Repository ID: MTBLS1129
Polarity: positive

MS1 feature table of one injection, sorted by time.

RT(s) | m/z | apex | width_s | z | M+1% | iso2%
173 | 560.328 | 4.7e3 | 3 | 1 | 32 | -
173 | 403.194 | 4.1e3 | 2 | - | - | -
173 | 540.286 | 4.0e3 | 5 | - | - | -
173 | 565.276 | 6.2e3 | 3 | - | - | -
173 | 231.904 | 5.4e3 | 4 | - | - | -
173 | 516.307 | 5.3e3 | 2 | - | - | -
173 | 638.358 | 4.2e3 | 2 | - | - | -
173 | 892.425 | 4.2e3 | 3 | - | - | -
173 | 577.551 | 5.1e3 | 2 | 2 | 46 | -
173 | 637.867 | 5.1e3 | 3 | - | - | -
173 | 577.303 | 4.7e3 | 2 | 2 | 93 | -
173 | 892.414 | 4.3e3 | 3 | - | - | -
174 | 475.325 | 3.9e3 | 2 | - | - | -
174 | 462.741 | 5.5e3 | 2 | 2 | 48 | -
174 | 681.378 | 3.8e3 | 3 | 2 | 84 | -
174 | 525.521 | 2.0e4 | 2 | - | - | -
175 | 271.131 | 1.3e4 | 2 | - | - | -
175 | 224.072 | 4.2e3 | 2 | - | - | -
175 | 445.261 | 4.1e3 | 2 | - | - | -
175 | 445.008 | 3.7e3 | 2 | - | - | -
176 | 572.814 | 1.7e4 | 2 | 2 | 53 | -
176 | 471.259 | 1.3e4 | 2 | 2 | 29 | -
176 | 394.864 | 9.0e3 | 3 | 3 | 51 | -
176 | 583.802 | 6.6e3 | 2 | 2 | 52 | -
176 | 591.787 | 6.3e3 | 2 | 2 | 62 | -
176 | 218.974 | 4.2e3 | 4 | - | - | -
176 | 564.320 | 1.3e4 | 2 | 2 | 70 | -
176 | 471.011 | 1.1e4 | 2 | 2 | 58 | -
176 | 532.623 | 7.2e3 | 4 | 3 | 93 | -
176 | 257.975 | 5.4e3 | 4 | - | - | -
176 | 627.676 | 5.0e3 | 3 | 3 | 78 | -
176 | 628.006 | 4.9e3 | 2 | - | - | -
176 | 532.618 | 7.3e3 | 2 | 3 | 92 | -
177 | 539.272 | 8.2e3 | 2 | 1 | 32 | -
177 | 600.350 | 5.0e3 | 3 | 2 | 52 | -
177 | 465.236 | 4.3e3 | 2 | 3 | 71 | -
177 | 609.305 | 8.1e3 | 2 | - | - | -
177 | 400.241 | 7.5e3 | 3 | 3 | 64 | -
177 | 604.354 | 7.3e3 | 2 | 1 | 30 | -
177 | 534.315 | 5.9e3 | 2 | 1 | 27 | 29
177 | 448.212 | 2.1e4 | 2 | 3 | 73 | -
177 | 599.839 | 1.0e4 | 1 | - | - | -
177 | 671.814 | 5.2e3 | 2 | 2 | 81 | -
177 | 257.979 | 5.0e3 | 5 | - | - | -
178 | 654.321 | 4.6e3 | 2 | 2 | 89 | -
178 | 654.573 | 4.6e3 | 3 | - | - | -
178 | 654.563 | 4.7e3 | 2 | - | - | -
178 | 218.977 | 4.4e3 | 3 | - | - | -
178 | 564.601 | 2.7e4 | 1 | - | - | -
178 | 585.287 | 2.5e4 | 2 | 1 | 26 | 11
178 | 255.945 | 1.5e4 | 8 | - | - | -
178 | 293.143 | 1.3e4 | 2 | - | - | -
178 | 569.558 | 7.7e3 | 1 | - | - | -
178 | 296.152 | 4.5e3 | 2 | - | - | -
179 | 837.273 | 4.1e3 | 4 | 2 | 59 | -
179 | 837.534 | 4.0e3 | 2 | - | - | -
179 | 956.740 | 7.5e3 | 3 | - | - | -
179 | 276.126 | 7.4e3 | 2 | - | - | -
179 | 956.595 | 7.4e3 | 3 | - | - | -
179 | 957.023 | 6.1e3 | 3 | - | - | -
179 | 956.450 | 4.8e3 | 2 | 1 | 47 | -
179 | 267.996 | 4.6e3 | 3 | - | - | -
179 | 837.150 | 4.1e3 | 3 | 2 | 54 | -
179 | 459.482 | 1.2e4 | 2 | - | - | -
179 | 459.229 | 1.2e4 | 2 | - | - | -
179 | 956.884 | 6.4e3 | 4 | - | - | -
179 | 611.969 | 5.7e3 | 2 | - | - | -
179 | 957.164 | 4.2e3 | 4 | - | - | -
179 | 837.391 | 4.0e3 | 4 | - | - | -
179 | 957.310 | 3.4e3 | 3 | - | - | -
180 | 436.753 | 1.6e4 | 2 | 2 | 62 | -
180 | 183.184 | 6.7e3 | 2 | - | - | -
180 | 369.049 | 1.6e4 | 2 | - | - | -
180 | 182.539 | 1.0e4 | 2 | - | - | -
180 | 191.544 | 5.3e3 | 2 | - | - | -
180 | 307.078 | 4.5e3 | 1 | - | - | -
180 | 386.040 | 3.5e3 | 2 | - | - | -
181 | 653.333 | 8.7e3 | 3 | 1 | 29 | -
181 | 648.383 | 8.1e3 | 2 | 1 | 33 | -
181 | 583.293 | 4.1e3 | 2 | - | - | -
181 | 331.091 | 4.1e3 | 3 | - | - | -
181 | 578.339 | 3.9e3 | 2 | 1 | 43 | -
181 | 783.359 | 3.7e3 | 2 | - | - | -
181 | 316.055 | 2.3e4 | 2 | - | - | -
181 | 188.919 | 1.3e4 | 1 | - | - | -
181 | 231.908 | 8.6e3 | 27 | - | - | -
181 | 151.035 | 8.5e3 | 122 | - | - | -
181 | 216.951 | 3.7e3 | 4 | - | - | -
182 | 783.853 | 1.7e4 | 2 | 2 | 73 | -
182 | 591.356 | 1.9e4 | 2 | 1 | 24 | -
182 | 629.313 | 1.4e4 | 2 | 1 | 28 | 13
182 | 315.157 | 1.1e4 | 2 | - | - | -
182 | 608.637 | 8.9e3 | 1 | - | - | -
182 | 307.174 | 8.6e3 | 2 | 2 | 28 | -
182 | 296.185 | 6.9e3 | 2 | 2 | 30 | -
182 | 535.554 | 6.8e3 | 3 | 3 | 86 | -
182 | 318.165 | 6.7e3 | 2 | 2 | 33 | -
182 | 179.063 | 4.1e3 | 3 | - | - | -
183 | 257.979 | 4.9e3 | 3 | - | - | -
183 | 273.951 | 5.3e3 | 2 | - | - | -
183 | 929.863 | 4.3e3 | 3 | - | - | -
183 | 814.009 | 3.7e3 | 3 | 2 | 69 | -
183 | 814.258 | 3.7e3 | 3 | - | - | -
183 | 930.292 | 1.1e4 | 3 | - | - | -
183 | 930.150 | 1.1e4 | 2 | - | - | -
183 | 930.438 | 1.1e4 | 3 | - | - | -
183 | 930.578 | 8.1e3 | 3 | - | - | -
183 | 930.007 | 8.0e3 | 3 | 1 | 28 | -
183 | 930.721 | 6.4e3 | 3 | - | - | -
183 | 930.868 | 4.9e3 | 2 | - | - | -
183 | 457.262 | 3.6e3 | 3 | - | - | -
184 | 255.942 | 1.3e4 | 5 | - | - | -
184 | 814.137 | 3.9e3 | 3 | - | - | -
184 | 540.041 | 1.1e4 | 2 | - | - | -
184 | 692.403 | 7.7e3 | 2 | 1 | 40 | -
184 | 719.380 | 3.8e3 | 3 | 3 | 108 | -
184 | 539.792 | 9.6e3 | 2 | 2 | 76 | -
184 | 697.360 | 7.5e3 | 2 | 1 | 29 | -
185 | 817.936 | 4.0e3 | 3 | 2 | 106 | -
185 | 502.776 | 4.0e3 | 2 | - | - | -
185 | 558.274 | 5.9e3 | 3 | 3 | 83 | -
185 | 491.729 | 5.3e3 | 3 | - | - | -
185 | 481.234 | 5.0e3 | 2 | 3 | 80 | -
185 | 556.990 | 2.0e4 | 2 | 3 | 92 | -
185 | 427.735 | 4.0e3 | 3 | - | - | -
185 | 834.974 | 3.7e3 | 3 | 2 | 91 | -
185 | 329.187 | 1.1e4 | 2 | 2 | 38 | -
185 | 337.169 | 9.6e3 | 2 | - | - | -
185 | 326.708 | 8.4e3 | 2 | 2 | 37 | -
185 | 635.382 | 6.6e3 | 2 | 1 | 26 | -
185 | 673.337 | 5.9e3 | 2 | 1 | 37 | -
185 | 340.175 | 4.5e3 | 2 | 2 | 31 | -
185 | 569.638 | 4.2e3 | 3 | 3 | 101 | -
185 | 318.697 | 4.1e3 | 2 | - | - | -
186 | 272.933 | 8.1e3 | 6 | - | - | -
186 | 442.755 | 4.2e3 | 2 | 2 | 56 | -
186 | 459.749 | 4.2e3 | 3 | 2 | 57 | -
186 | 539.299 | 4.1e3 | 2 | - | - | -
186 | 443.005 | 3.5e3 | 3 | - | - | -
187 | 497.210 | 1.4e4 | 2 | 3 | 84 | -
187 | 257.979 | 4.7e3 | 3 | - | - | -
187 | 745.318 | 4.2e3 | 2 | 1 | 37 | -
187 | 509.859 | 4.0e3 | 2 | 3 | 68 | -
187 | 243.206 | 1.5e4 | 3 | 1 | 15 | -
187 | 736.435 | 6.0e3 | 2 | 1 | 41 | -
187 | 741.382 | 5.0e3 | 2 | - | - | -
187 | 470.760 | 1.2e4 | 2 | 2 | 58 | -
187 | 422.552 | 6.3e3 | 2 | 3 | 68 | -
187 | 451.217 | 4.9e3 | 2 | - | - | -
187 | 614.347 | 4.7e3 | 3 | 2 | 62 | -
188 | 936.136 | 5.0e3 | 3 | - | - | -
188 | 218.977 | 4.1e3 | 5 | - | - | -
188 | 655.888 | 3.9e3 | 2 | 2 | 78 | -
188 | 935.840 | 3.6e3 | 2 | - | - | -
188 | 273.955 | 5.6e3 | 12 | - | - | -
188 | 936.272 | 5.5e3 | 2 | - | - | -
188 | 935.990 | 4.9e3 | 2 | - | - | -
188 | 236.999 | 4.8e3 | 11 | - | - | -
188 | 367.108 | 8.6e3 | 2 | - | - | -
189 | 701.391 | 2.1e4 | 2 | 1 | 30 | -
189 | 359.143 | 1.7e4 | 2 | 1 | 22 | -
189 | 273.166 | 1.3e4 | 4 | 1 | 12 | -
189 | 348.722 | 1.1e4 | 2 | 2 | 35 | -
189 | 351.200 | 8.8e3 | 2 | 2 | 33 | -
189 | 340.210 | 8.7e3 | 2 | 2 | 34 | -
189 | 357.232 | 4.0e3 | 2 | - | - | -
189 | 962.715 | 3.6e3 | 3 | - | - | -
189 | 713.684 | 8.4e3 | 2 | 3 | 109 | -
189 | 185.023 | 4.7e3 | 3 | - | - | -
189 | 724.847 | 3.7e3 | 2 | - | - | -
189 | 962.569 | 3.5e3 | 3 | - | - | -
189 | 229.139 | 1.4e4 | 5 | 1 | 13 | -
189 | 217.107 | 8.7e3 | 3 | - | - | -
189 | 889.986 | 3.5e3 | 2 | - | - | -
189 | 301.071 | 3.5e3 | 7 | - | - | -
190 | 562.303 | 5.8e3 | 1 | - | - | -
190 | 572.834 | 5.2e3 | 2 | 2 | 63 | -
190 | 173.081 | 4.1e3 | 3 | - | - | -
190 | 562.508 | 3.8e3 | 2 | - | - | -
190 | 780.459 | 4.6e3 | 2 | - | - | -
190 | 218.977 | 3.9e3 | 3 | - | - | -
190 | 358.711 | 6.0e3 | 2 | - | - | -
190 | 204.103 | 5.7e3 | 2 | - | - | -
190 | 785.420 | 3.6e3 | 3 | 1 | 62 | -
191 | 241.105 | 2.2e4 | 2 | - | - | -
191 | 381.727 | 3.8e3 | 2 | - | - | -
191 | 740.462 | 1.6e4 | 2 | 1 | 30 | -
191 | 370.736 | 8.9e3 | 2 | 2 | 34 | -
191 | 745.415 | 7.8e3 | 2 | 1 | 33 | -
191 | 379.248 | 5.2e3 | 2 | - | - | -
191 | 362.220 | 4.2e3 | 2 | - | - | -
192 | 257.975 | 4.8e3 | 4 | - | - | -
192 | 188.069 | 4.2e3 | 4 | - | - | -
192 | 712.952 | 3.6e3 | 3 | - | - | -
193 | 430.244 | 1.8e4 | 2 | 1 | 23 | -
193 | 503.784 | 4.9e3 | 3 | - | - | -
193 | 712.750 | 4.8e3 | 3 | - | - | -
193 | 503.534 | 4.7e3 | 2 | 2 | 70 | -
193 | 271.114 | 5.0e3 | 3 | - | - | -
193 | 255.945 | 1.6e4 | 38 | - | - | -
